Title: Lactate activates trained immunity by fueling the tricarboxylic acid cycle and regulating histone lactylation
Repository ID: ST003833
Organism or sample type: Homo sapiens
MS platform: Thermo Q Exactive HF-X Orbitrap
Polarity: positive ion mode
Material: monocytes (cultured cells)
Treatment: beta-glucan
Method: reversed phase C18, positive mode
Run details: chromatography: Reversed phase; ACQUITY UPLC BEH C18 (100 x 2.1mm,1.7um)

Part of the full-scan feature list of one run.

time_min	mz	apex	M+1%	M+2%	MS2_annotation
0.65	245.080	3.3e5	-	-
0.67	251.036	6.3e6	5	8	C4H15N2O6S2+
0.67	258.064	3.9e6	8	4	C7H16NO7S+
0.67	279.118	3.3e6	11	-	C10H19N2O7+
0.67	240.053	2.7e6	8	5	C7H14NO6S+
0.67	296.019	2.6e6	-	-
0.67	298.992	1.6e6	6	7
0.67	283.018	1.2e6	5	-
0.67	280.046	1.2e6	-	-
0.67	389.133	1.1e6	-	-
0.67	179.128	6.9e5	-	-
0.67	173.042	5.3e5	-	-
0.67	309.129	5.1e5	-	-
0.67	329.003	5.0e5	-	-
0.67	170.042	4.4e5	-	-
0.67	268.982	4.4e5	-	-
0.67	222.097	4.1e5	-	-
0.67	313.029	4.1e5	-	-
0.67	288.074	3.8e5	-	-
0.67	174.896	3.5e5	-	-
0.69	204.087	5.3e5	10	-
0.69	280.102	4.2e5	-	-
0.69	236.113	4.1e5	-	-
0.69	381.079	3.4e5	-	-
0.71	229.154	5.2e7	12	-
0.71	254.069	9.2e6	9	4
0.71	349.054	6.8e6	-	-
0.71	248.149	4.5e6	12	-	CAR 4:0;O, C11H21NO5 [M+H]+
0.71	348.069	2.7e6	-	-
0.71	262.128	1.5e6	13	-	CAR 4:1;O2, C11H19NO6 [M+H]+
0.71	387.009	9.5e5	12	-
0.71	284.098	9.1e5	-	-
0.71	194.118	8.6e5	-	-
0.71	364.064	7.2e5	12	-
0.71	324.058	7.0e5	-	-
0.71	371.036	5.9e5	9	-
0.71	212.059	5.0e5	-	-
0.71	261.037	4.4e5	-	-
0.71	176.128	4.3e5	-	-
0.71	310.113	3.9e5	-	-
0.73	162.112	1.2e7	-	-	C7H16NO3+
0.73	269.088	9.0e6	11	-
0.73	241.154	5.0e6	13	-	C12H21N2O3+
0.73	307.043	3.9e6	-	-
0.73	291.069	1.8e6	-	-
0.73	159.028	1.0e6	-	-
0.73	338.030	9.5e5	8	6
0.73	175.002	8.7e5	-	-
0.73	196.961	6.2e5	-	-
0.73	368.040	6.1e5	-	-
0.73	243.026	5.7e5	-	-
0.73	215.139	5.6e5	-	-
0.73	157.011	5.6e5	-	-
0.73	243.101	4.3e5	-	-
0.73	253.008	4.2e5	-	-
0.73	208.133	3.8e5	-	-
0.73	278.055	3.8e5	-	-
0.73	250.128	3.4e5	-	-
0.76	182.081	6.9e6	10	-	C9H12NO3+
0.76	218.139	9.4e5	10	-
0.84	187.000	3.9e5	-	-
0.86	277.972	6.0e5	-	-
0.86	331.959	3.9e5	-	-
0.89	180.033	9.6e5	6	-	C5H10NO4S+
0.93	186.087	3.4e5	9	-
0.95	207.966	4.9e5	-	-
0.95	201.052	4.0e5	-	-
0.98	204.123	4.4e7	10	1	C9H18NO4+
0.98	349.054	2.3e7	11	2	Inosine-5'-monophosphate, C10H13N4O8P [M+H]+
0.98	169.036	6.1e6	5	-	Uric acid, C5H4N4O3 [M+H]+
0.98	233.982	3.8e6	6	2
0.98	364.065	2.2e6	11	-
0.98	275.123	1.9e6	13	-	C11H19N2O6+
0.98	234.990	9.4e5	5	80
0.98	190.964	8.8e5	4	28
0.98	189.956	7.6e5	3	-
0.98	185.031	6.2e5	-	-	C5H5N4O4+
0.98	224.128	5.8e5	9	-	C12H18NO3+
0.98	324.013	4.8e5	9	-
0.98	212.059	4.7e5	-	-
0.98	233.067	3.6e5	-	-
1.01	150.058	2.9e6	20	16	Methionine, C5H11NO2S [M+H]+
1.01	205.987	1.6e6	5	-
1.01	232.118	1.3e6	9	-	C10H18NO5+
1.01	201.087	9.1e5	-	-	C8H13N2O4+
1.01	205.029	7.6e5	6	-
1.01	177.992	7.1e5	-	-
1.01	357.213	5.9e5	12	-
1.01	174.991	5.9e5	7	-
1.01	154.038	4.8e5	-	-
1.01	276.107	4.3e5	-	-
1.01	219.018	3.7e5	7	-
1.01	259.093	3.6e5	-	-
1.03	229.154	3.0e7	12	-
1.03	273.084	1.6e6	11	-
1.03	250.128	4.5e5	12	-
1.03	219.097	3.5e5	-	-
1.06	154.044	3.7e6	2	-
1.06	262.128	1.5e6	14	-	CAR 4:1;O2, C11H19NO6 [M+H]+
1.09	153.041	6.3e7	0	-
1.09	248.149	2.6e6	12	-	CAR 4:0;O, C11H21NO5 [M+H]+
1.09	154.038	9.8e5	5	-
1.09	318.119	4.6e5	15	-
1.11	153.044	5.3e5	3	57
1.11	215.139	4.0e5	12	-	C10H19N2O3+
1.11	283.983	4.0e5	-	-
1.14	182.081	8.5e6	-	-
1.14	172.977	2.0e6	-	-
1.14	165.055	2.0e6	-	-
1.14	241.154	1.8e6	12	-	C12H21N2O3+
1.14	222.043	5.9e5	8	-	C7H12NO5S+
1.17	307.083	1.4e7	25	-
1.17	308.081	1.1e6	23	-
1.22	182.081	1.1e7	10	1	C9H12NO3+
1.22	165.055	2.6e6	10	-
1.22	193.068	8.4e5	17	-
1.22	170.065	5.0e5	19	-
1.25	172.977	1.9e6	5	-
1.73	268.104	4.3e5	5	-
1.81	218.139	5.8e5	11	-
1.88	269.087	1.1e7	11	1
1.88	284.098	1.4e6	11	1	C10H14N5O5+
1.88	152.057	5.8e5	6	-	C5H6N5O+
2.05	246.133	4.1e5	11	-	C11H20NO5+
2.22	300.084	2.6e6	10	2
2.22	202.107	6.2e5	10	-	C9H16NO4+
2.24	264.144	7.0e5	12	-	C11H22NO6+
2.30	172.977	1.9e6	-	-
2.32	333.569	3.4e5	24	-
2.35	262.165	9.6e5	12	-	CAR 5:0;O, C12H23NO5 [M+H]+
2.38	194.118	7.9e5	10	-
2.38	163.977	5.1e5	-	-
2.46	153.041	5.5e5	6	-
2.55	285.083	1.2e6	10	-
2.60	167.089	8.6e5	-	-
2.60	163.977	6.9e5	-	-
2.70	240.102	3.9e5	19	-	C15H14NO2+
2.71	166.086	6.0e7	11	-
2.71	175.116	5.7e6	0	-
2.72	174.113	4.7e5	-	-
2.75	250.093	1.7e6	11	-	C10H12N5O3+
2.76	298.114	4.4e5	12	-
2.90	240.098	3.4e5	10	-	C10H14N3O4+
2.93	232.154	7.4e5	12	-	CAR 4:0, C11H21NO4 [M+H]+
2.94	219.134	5.9e5	10	-	Serylleucine, C9H18N2O4 [M+H]+
2.97	298.128	9.5e5	15	1	C14H20NO6+
3.04	318.191	3.3e5	17	-	CAR 8:1;O2, C15H27NO6 [M+H]+
3.07	203.139	1.6e6	9	-
3.07	260.149	1.4e6	12	1	C12H22NO5+
3.07	170.081	5.5e5	9	-	C8H12NO3+
3.09	220.118	3.3e7	10	1	pantothenic acid, C9H17NO5 [M+H]+
3.09	242.100	1.8e6	9	-
3.09	202.107	6.8e5	10	-	C9H16NO4+
3.09	319.034	5.0e5	10	-
3.11	189.123	1.7e6	8	-	C8H17N2O3+
3.13	273.144	3.7e5	13	-	C12H21N2O5+
3.17	247.129	5.3e5	11	-	C10H19N2O5+
3.18	384.114	4.8e6	15	2	S-N6-succinyladenosine, C14H17N5O8 [M+H]+
3.18	222.112	4.1e5	13	-	C12H16NO3+
3.18	252.073	3.5e5	10	-	C9H10N5O4+
3.27	263.168	7.2e5	12	-
3.27	231.170	5.4e5	12	-
3.27	332.589	4.7e5	22	-
3.27	283.601	4.1e5	23	-
3.29	260.149	1.7e6	13	1	C12H22NO5+
3.29	276.180	6.3e5	14	-	CAR 6:0;O, C13H25NO5 [M+H]+
3.29	228.134	3.8e5	11	-
3.32	229.155	1.8e6	12	-
3.34	210.128	2.8e6	12	1
3.34	192.096	1.1e6	12	6
3.36	205.097	2.4e7	12	1	Tryptophan, C11H12N2O2 [M+H]+
3.36	188.071	1.8e7	12	1
3.36	163.977	1.4e6	3	-
3.37	159.092	5.0e5	11	-
3.42	392.148	6.7e5	16	4
3.42	196.108	4.7e5	10	-
3.42	223.108	3.8e5	12	2
3.50	231.170	4.9e5	12	-	C11H23N2O3+
3.51	172.977	7.5e5	-	-
3.52	298.096	6.4e6	12	4	5'-methylthioadenosine, C11H15N5O3S [M+H]+
3.52	276.180	7.1e5	14	-	CAR 6:0;O, C13H25NO5 [M+H]+
3.53	244.154	7.1e5	13	-	CAR 5:1, C12H22NO4 [M]+
3.59	229.155	1.2e6	12	1
3.65	241.118	3.5e5	12	-	C11H17N2O4+
3.66	292.606	4.0e5	24	-
3.66	251.114	3.7e5	13	-	C11H15N4O3+
3.68	274.128	6.3e5	13	-	C12H20NO6+
3.69	246.170	1.2e6	13	-
3.75	231.170	1.7e6	12	-	C11H23N2O3+
3.82	294.133	1.3e6	16	-	C15H20NO5+
3.86	172.006	1.4e6	7	5
3.88	266.139	4.8e5	13	-	Benzoyl-carnitine, C14H20NO4 [M]+
3.88	204.069	4.1e5	8	5	C8H14NO3S+
3.88	261.144	3.9e5	12	-	gamma-Glutamylleucine, C11H20N2O5 [M+H]+
3.93	174.185	4.0e5	11	-
4.03	245.186	6.0e5	13	-
4.04	172.097	7.4e5	9	-	C8H14NO3+
4.11	238.111	6.7e5	10	4	C9H20NO4S+
4.14	265.154	9.2e5	15	-
4.24	194.081	7.3e5	11	-	C10H12NO3+
